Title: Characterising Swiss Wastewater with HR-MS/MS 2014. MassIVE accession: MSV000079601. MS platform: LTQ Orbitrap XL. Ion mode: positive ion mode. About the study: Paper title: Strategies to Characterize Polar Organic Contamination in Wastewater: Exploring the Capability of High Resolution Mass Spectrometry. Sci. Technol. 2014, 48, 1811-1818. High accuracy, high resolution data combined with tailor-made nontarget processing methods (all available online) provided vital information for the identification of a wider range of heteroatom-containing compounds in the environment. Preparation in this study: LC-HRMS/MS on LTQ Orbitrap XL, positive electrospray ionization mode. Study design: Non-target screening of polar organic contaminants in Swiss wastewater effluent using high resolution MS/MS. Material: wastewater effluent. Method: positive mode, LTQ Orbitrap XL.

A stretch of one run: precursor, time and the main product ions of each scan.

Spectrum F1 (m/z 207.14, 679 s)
productMz <- c(191.915, 190.798, 188.978, 179.034, 164.967, 162.970, 161.027, 150.920, 148.878, 147.042, 144.968, 132.976, 128.922, 88.963)
rel_int <- c(98, 999, 783, 130, 351, 101, 146, 495, 149, 173, 210, 309, 114, 121)

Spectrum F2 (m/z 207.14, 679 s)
productMz <- c(196.973, 191.001, 164.987, 151.024, 139.964, 133.013, 109.967, 76.039, 55.969)
rel_int <- c(77, 999, 48, 109, 42, 46, 49, 49, 46)

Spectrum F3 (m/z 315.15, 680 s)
productMz <- c(296.970, 283.075, 278.939, 271.164, 269.022, 255.107, 251.055, 212.856, 212.082, 177.155, 167.069, 165.942, 138.879, 138.062)
rel_int <- c(999, 111, 82, 121, 432, 118, 100, 80, 388, 87, 291, 223, 60, 56)

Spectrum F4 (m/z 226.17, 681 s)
productMz <- c(209.866, 209.012, 207.979, 197.949, 191.074, 190.191, 183.931, 181.006, 180.089, 170.036, 163.068, 147.970, 141.906, 105.018)
rel_int <- c(564, 556, 737, 172, 144, 48, 894, 102, 56, 999, 234, 141, 110, 81)

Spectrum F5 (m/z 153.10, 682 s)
productMz <- c(138.833, 135.930, 135.125, 124.957, 110.950, 110.048, 108.877, 107.000, 96.993, 93.069, 80.889)
rel_int <- c(53, 364, 999, 650, 196, 118, 353, 247, 304, 188, 125)

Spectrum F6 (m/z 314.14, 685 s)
productMz <- c(296.879, 296.062, 284.908, 282.015, 278.929, 267.971, 165.940, 137.890)
rel_int <- c(46, 818, 75, 67, 57, 151, 999, 138)

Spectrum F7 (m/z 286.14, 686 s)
productMz <- c(268.985, 268.057, 258.084, 254.028, 250.997, 250.106, 241.905, 240.042, 226.047, 224.064, 222.132, 200.915)
rel_int <- c(200, 317, 100, 160, 79, 53, 53, 108, 102, 62, 182, 999)

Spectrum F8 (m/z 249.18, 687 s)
productMz <- c(231.975, 231.028, 213.090, 207.023, 203.052, 191.049, 188.951, 187.099, 174.906, 173.036, 160.932, 151.058, 146.845, 132.975)
rel_int <- c(44, 999, 161, 219, 130, 78, 153, 58, 115, 72, 65, 66, 65, 52)

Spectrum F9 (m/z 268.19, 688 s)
productMz <- c(251.958, 250.935, 249.922, 241.001, 240.192, 236.042, 233.089, 223.918, 218.034, 212.016, 191.089, 183.057, 175.948, 161.799)
rel_int <- c(79, 999, 800, 164, 97, 76, 526, 78, 70, 60, 102, 210, 111, 83)

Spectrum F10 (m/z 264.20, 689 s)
productMz <- c(246.969, 246.039, 231.959, 229.074, 228.164, 221.916, 219.145, 218.020, 208.094, 204.025, 200.056, 187.073, 176.987, 158.078)
rel_int <- c(672, 999, 87, 64, 167, 453, 97, 73, 123, 68, 197, 70, 61, 72)

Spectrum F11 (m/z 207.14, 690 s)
productMz <- c(190.871, 188.979, 179.001, 174.929, 164.949, 163.066, 160.923, 151.016, 148.904, 146.929, 145.051, 132.965, 88.909, 71.876)
rel_int <- c(999, 751, 195, 124, 408, 156, 271, 618, 199, 202, 263, 448, 247, 255)

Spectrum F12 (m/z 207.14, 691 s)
productMz <- c(191.001, 170.052, 151.023, 147.116, 132.152, 93.084, 58.896, 55.021, 53.079)
rel_int <- c(999, 68, 135, 93, 70, 66, 72, 70, 72)

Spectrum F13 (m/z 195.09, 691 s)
productMz <- c(176.938, 166.832, 162.824, 152.876, 150.965, 148.975, 137.869, 134.970, 124.925)
rel_int <- c(999, 77, 195, 47, 46, 759, 111, 48, 65)

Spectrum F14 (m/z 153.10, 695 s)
productMz <- c(135.922, 134.887, 125.154, 124.037, 120.955, 111.841, 110.915, 109.008, 94.905, 93.031, 91.877, 83.871, 80.961, 70.958)
rel_int <- c(743, 999, 186, 95, 754, 97, 239, 157, 120, 160, 82, 150, 82, 113)

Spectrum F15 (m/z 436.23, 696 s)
productMz <- c(427.058, 418.911, 418.082, 408.109, 404.049, 378.024, 373.063, 361.924, 316.973, 306.070, 291.103, 234.989)
rel_int <- c(122, 273, 999, 365, 65, 67, 153, 109, 68, 167, 45, 194)

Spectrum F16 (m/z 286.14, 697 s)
productMz <- c(268.926, 268.032, 258.140, 254.038, 253.126, 251.058, 244.050, 240.028, 226.055, 223.987, 221.985, 211.984, 200.903, 133.945)
rel_int <- c(660, 852, 186, 816, 101, 108, 132, 151, 185, 212, 219, 111, 999, 71)

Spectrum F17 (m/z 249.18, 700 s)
productMz <- c(231.957, 230.991, 221.024, 216.986, 213.099, 207.068, 205.095, 202.983, 192.989, 190.958, 188.997, 187.097, 175.041, 161.147)
rel_int <- c(147, 999, 60, 88, 73, 64, 95, 97, 53, 45, 188, 49, 108, 57)

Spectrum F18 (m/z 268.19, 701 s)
productMz <- c(253.093, 251.029, 250.007, 240.002, 237.988, 235.987, 233.065, 226.024, 222.169, 212.106, 183.151, 159.182, 156.960, 115.983)
rel_int <- c(123, 625, 999, 77, 86, 345, 290, 90, 156, 111, 77, 81, 105, 85)

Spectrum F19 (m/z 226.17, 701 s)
productMz <- c(211.079, 209.940, 208.898, 207.991, 197.968, 196.968, 183.958, 169.960, 166.019, 147.899, 141.820, 140.984, 113.843, 90.949)
rel_int <- c(66, 235, 180, 460, 794, 113, 929, 999, 201, 67, 185, 59, 86, 77)

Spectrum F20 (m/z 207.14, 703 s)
productMz <- c(191.813, 190.896, 188.949, 178.947, 174.903, 164.926, 161.048, 151.001, 146.909, 145.113, 136.916, 132.917, 128.997, 71.913)
rel_int <- c(169, 731, 963, 176, 260, 450, 238, 999, 257, 305, 141, 635, 151, 216)

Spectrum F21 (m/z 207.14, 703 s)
productMz <- c(191.001, 169.286, 151.024, 126.245, 116.339, 101.469, 81.304, 79.170, 75.745, 73.466, 69.329, 60.792, 59.814, 53.469)
rel_int <- c(999, 101, 171, 108, 87, 84, 110, 82, 102, 94, 82, 98, 89, 94)

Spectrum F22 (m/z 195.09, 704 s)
productMz <- c(176.949, 166.923, 162.927, 153.014, 150.991, 149.074, 137.945, 134.878, 132.940, 95.018, 88.976)
rel_int <- c(559, 999, 296, 114, 44, 363, 203, 68, 74, 40, 90)

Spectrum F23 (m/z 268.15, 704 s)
productMz <- c(251.016, 250.068, 240.122, 238.228, 236.074, 233.203, 226.120, 221.982, 214.992, 212.060, 208.056, 190.113, 183.129, 162.030)
rel_int <- c(724, 999, 90, 129, 143, 161, 137, 108, 89, 136, 149, 209, 113, 108)

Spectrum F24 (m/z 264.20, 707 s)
productMz <- c(249.003, 247.092, 246.108, 234.037, 231.979, 228.082, 221.978, 219.254, 218.038, 200.004, 190.989, 178.905, 177.154, 173.052)
rel_int <- c(70, 382, 999, 71, 123, 248, 314, 57, 89, 83, 86, 113, 56, 67)

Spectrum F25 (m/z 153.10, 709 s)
productMz <- c(139.118, 137.950, 136.000, 135.047, 124.863, 120.923, 108.854, 107.048, 93.046, 83.915, 82.912, 70.053)
rel_int <- c(51, 46, 675, 423, 264, 999, 180, 350, 104, 562, 181, 65)

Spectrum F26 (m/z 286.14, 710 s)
productMz <- c(269.056, 268.031, 258.066, 254.055, 253.127, 250.994, 244.149, 240.136, 226.074, 223.873, 222.065, 201.788, 166.032, 132.975)
rel_int <- c(646, 999, 184, 856, 241, 249, 207, 249, 263, 223, 484, 219, 182, 202)

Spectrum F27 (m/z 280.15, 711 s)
productMz <- c(265.088, 263.074, 261.966, 251.914, 247.914, 245.102, 238.085, 234.007, 224.141, 220.093, 211.893, 200.993, 194.905, 148.952)
rel_int <- c(58, 309, 418, 70, 999, 76, 90, 66, 58, 224, 120, 58, 76, 77)

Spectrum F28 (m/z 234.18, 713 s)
productMz <- c(216.925, 215.981, 206.148, 191.981, 188.050, 177.920, 150.031, 142.081, 127.021, 120.021, 114.066, 104.951, 90.972)
rel_int <- c(999, 305, 68, 328, 86, 56, 90, 99, 50, 44, 40, 52, 246)

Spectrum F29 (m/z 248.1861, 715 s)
productMz <- c(232.036, 230.928, 221.065, 216.991, 207.089, 204.966, 203.010, 192.905, 189.024, 186.911, 174.896, 173.136, 161.024)
rel_int <- c(43, 999, 60, 69, 100, 40, 80, 109, 151, 49, 171, 46, 48)

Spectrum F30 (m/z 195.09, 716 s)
productMz <- c(176.928, 166.899, 164.987, 162.839, 152.941, 148.901, 138.919, 137.961, 135.954, 135.066, 133.019, 126.961, 120.956, 110.889)
rel_int <- c(558, 999, 54, 155, 140, 216, 54, 300, 69, 99, 115, 58, 82, 53)

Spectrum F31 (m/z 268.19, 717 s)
productMz <- c(251.086, 250.076, 240.037, 236.119, 233.040, 232.019, 225.988, 222.104, 212.033, 209.987, 195.888, 193.878, 182.059, 161.884)
rel_int <- c(430, 999, 132, 144, 591, 128, 117, 291, 915, 125, 104, 206, 125, 239)

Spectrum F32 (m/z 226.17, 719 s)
productMz <- c(210.014, 209.000, 207.943, 197.967, 193.987, 190.238, 184.002, 179.880, 170.000, 162.940, 156.074, 147.966, 141.940)
rel_int <- c(198, 204, 433, 56, 139, 58, 832, 53, 999, 86, 42, 132, 180)

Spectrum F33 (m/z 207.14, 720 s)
productMz <- c(190.949, 190.086, 188.899, 179.006, 164.903, 160.889, 150.941, 148.963, 146.853, 145.011, 132.913, 128.893, 88.908, 71.881)
rel_int <- c(475, 239, 785, 180, 405, 228, 999, 171, 154, 331, 493, 130, 348, 173)

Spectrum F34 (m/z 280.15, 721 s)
productMz <- c(262.861, 262.104, 252.140, 251.049, 247.981, 238.000, 237.012, 223.959, 219.886, 212.085, 205.869, 197.000, 196.059, 194.971)
rel_int <- c(285, 263, 521, 130, 999, 254, 142, 292, 226, 127, 118, 90, 80, 76)

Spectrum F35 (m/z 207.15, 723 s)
productMz <- c(192.077, 190.960, 188.981, 179.016, 174.989, 165.025, 150.968, 149.065, 144.878, 132.901, 129.080, 118.901, 88.937, 71.913)
rel_int <- c(101, 598, 869, 169, 237, 411, 999, 164, 419, 480, 140, 119, 264, 187)

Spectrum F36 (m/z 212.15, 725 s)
productMz <- c(195.149, 193.955, 183.976, 179.862, 176.085, 170.024, 166.072, 162.869, 155.948, 134.028, 125.931, 96.932, 82.976, 80.874)
rel_int <- c(211, 536, 97, 105, 76, 999, 43, 79, 124, 52, 121, 56, 96, 43)

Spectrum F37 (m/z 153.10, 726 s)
productMz <- c(138.868, 138.159, 135.937, 134.928, 124.974, 123.025, 120.959, 106.915, 83.956)
rel_int <- c(240, 104, 152, 632, 472, 64, 999, 107, 266)

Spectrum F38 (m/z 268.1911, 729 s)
productMz <- c(252.963, 251.947, 250.974, 250.053, 235.930, 233.021, 226.001, 221.989, 211.928, 208.882, 203.950, 190.936, 182.965, 116.076)
rel_int <- c(149, 140, 617, 663, 215, 319, 248, 330, 999, 96, 131, 99, 148, 158)

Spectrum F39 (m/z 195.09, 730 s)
productMz <- c(178.019, 176.996, 167.033, 165.026, 162.891, 151.007, 149.021, 138.987, 137.988, 136.934, 135.032, 132.958, 127.026, 121.050)
rel_int <- c(73, 999, 538, 61, 306, 139, 275, 78, 337, 60, 159, 172, 88, 65)

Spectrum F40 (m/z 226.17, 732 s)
productMz <- c(210.084, 208.934, 207.913, 197.021, 184.006, 179.894, 169.899, 166.909, 148.034, 144.037, 142.027, 138.949, 83.008, 80.983)
rel_int <- c(199, 114, 438, 63, 577, 50, 999, 280, 88, 56, 160, 271, 59, 76)

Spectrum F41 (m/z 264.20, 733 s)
productMz <- c(249.192, 247.049, 246.008, 232.012, 228.148, 222.076, 221.103, 219.136, 207.894, 200.103, 190.926, 178.931, 177.069, 161.941)
rel_int <- c(98, 202, 763, 999, 361, 269, 83, 86, 78, 70, 253, 93, 79, 102)

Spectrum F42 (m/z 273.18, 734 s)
productMz <- c(255.057, 241.066, 231.046, 227.120, 216.986, 215.049, 199.010, 196.970, 179.058, 177.096, 122.988, 109.073, 101.025, 99.899)
rel_int <- c(999, 76, 74, 188, 65, 58, 58, 470, 382, 70, 116, 54, 230, 342)

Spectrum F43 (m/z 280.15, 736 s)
productMz <- c(265.009, 262.976, 262.019, 252.170, 247.959, 238.060, 236.935, 234.071, 223.909, 219.972, 212.013, 206.952, 192.848, 148.929)
rel_int <- c(57, 440, 350, 198, 999, 222, 60, 65, 59, 160, 108, 101, 49, 61)

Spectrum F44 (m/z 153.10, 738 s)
productMz <- c(138.821, 135.929, 135.012, 124.913, 122.888, 120.851, 111.958, 110.966, 109.045, 94.951, 93.036, 84.045, 83.019, 80.953)
rel_int <- c(126, 999, 656, 316, 63, 603, 79, 91, 167, 80, 84, 94, 81, 73)

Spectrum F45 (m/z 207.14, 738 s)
productMz <- c(190.959, 189.092, 179.034, 175.011, 164.951, 160.854, 150.946, 148.971, 147.065, 145.059, 132.907, 131.046, 88.972, 71.896)
rel_int <- c(361, 999, 146, 251, 315, 170, 943, 142, 137, 324, 502, 162, 248, 182)

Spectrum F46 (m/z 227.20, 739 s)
productMz <- c(210.070, 208.956, 198.927, 195.891, 195.016, 191.044, 185.124, 184.089, 181.064, 171.060, 169.998, 169.143, 158.961, 135.048)
rel_int <- c(165, 746, 167, 756, 271, 107, 281, 71, 72, 157, 999, 69, 193, 73)

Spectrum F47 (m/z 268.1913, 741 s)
productMz <- c(250.911, 249.985, 236.021, 233.097, 222.112, 211.922, 210.095, 206.969, 190.997, 183.038, 171.035, 149.970, 124.035, 116.105)
rel_int <- c(999, 507, 87, 179, 66, 360, 51, 43, 50, 111, 47, 55, 61, 44)

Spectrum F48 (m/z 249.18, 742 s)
productMz <- c(232.043, 231.014, 213.069, 207.040, 202.958, 191.097, 189.110, 175.168, 172.995)
rel_int <- c(54, 999, 46, 40, 113, 73, 121, 41, 49)

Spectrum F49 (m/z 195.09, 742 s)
productMz <- c(180.081, 176.935, 166.889, 165.034, 163.004, 159.161, 152.989, 149.075, 139.010, 137.921, 134.899, 132.966, 96.869, 88.949)
rel_int <- c(72, 999, 342, 55, 257, 72, 105, 266, 66, 347, 204, 98, 63, 144)

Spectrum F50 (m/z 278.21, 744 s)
productMz <- c(260.983, 260.033, 222.198, 210.066, 203.956, 201.029, 193.007, 156.940, 145.030)
rel_int <- c(78, 999, 57, 131, 60, 225, 48, 40, 54)

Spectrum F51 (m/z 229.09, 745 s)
productMz <- c(212.135, 211.000, 201.131, 199.048, 187.109, 173.022, 150.880, 104.944)
rel_int <- c(81, 184, 58, 52, 49, 42, 999, 127)

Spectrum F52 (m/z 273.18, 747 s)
productMz <- c(255.998, 255.050, 245.047, 241.027, 231.144, 229.131, 227.149, 213.026, 197.070, 185.004, 178.948, 166.883, 108.957, 99.987)
rel_int <- c(75, 999, 83, 87, 63, 83, 173, 91, 611, 113, 305, 55, 60, 177)

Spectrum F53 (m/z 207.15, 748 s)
productMz <- c(190.881, 188.972, 174.906, 164.911, 160.977, 150.938, 149.004, 146.995, 144.889, 132.889, 128.885, 123.034, 119.032, 88.926)
rel_int <- c(257, 841, 186, 224, 157, 999, 196, 255, 164, 552, 89, 132, 192, 348)

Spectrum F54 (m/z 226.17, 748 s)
productMz <- c(211.103, 209.988, 208.919, 208.016, 197.955, 190.164, 183.929, 181.054, 179.987, 169.887, 165.060, 144.148, 142.053, 138.961)
rel_int <- c(171, 130, 82, 254, 107, 60, 852, 50, 74, 999, 61, 73, 109, 57)

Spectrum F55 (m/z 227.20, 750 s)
productMz <- c(210.911, 209.941, 208.988, 199.040, 195.917, 194.932, 191.137, 185.050, 183.994, 171.002, 169.966, 158.882, 157.079, 135.028)
rel_int <- c(58, 124, 706, 94, 607, 168, 87, 226, 120, 187, 999, 242, 101, 61)

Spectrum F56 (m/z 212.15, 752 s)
productMz <- c(195.030, 193.897, 184.042, 179.914, 176.105, 169.970, 166.066, 152.146, 138.089, 130.027, 125.909, 123.961, 110.090, 96.003)
rel_int <- c(232, 508, 72, 217, 137, 999, 236, 111, 55, 76, 117, 111, 73, 64)

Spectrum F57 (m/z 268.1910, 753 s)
productMz <- c(250.884, 249.921, 232.989, 182.918)
rel_int <- c(999, 114, 216, 88)

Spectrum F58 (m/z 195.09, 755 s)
productMz <- c(179.988, 177.978, 176.924, 167.033, 162.906, 152.918, 148.928, 138.917, 137.977, 137.043, 135.087, 132.934, 124.919, 89.007)
rel_int <- c(83, 64, 999, 262, 502, 143, 259, 117, 325, 54, 208, 204, 76, 194)

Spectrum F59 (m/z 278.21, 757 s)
productMz <- c(260.081, 245.952, 231.864, 210.002, 204.122, 201.103, 144.956)
rel_int <- c(999, 140, 49, 208, 81, 185, 54)

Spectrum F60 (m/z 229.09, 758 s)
productMz <- c(212.015, 211.039, 201.143, 197.019, 186.817, 183.126, 179.081, 173.159, 150.868, 104.945)
rel_int <- c(89, 384, 55, 60, 89, 49, 44, 73, 999, 166)
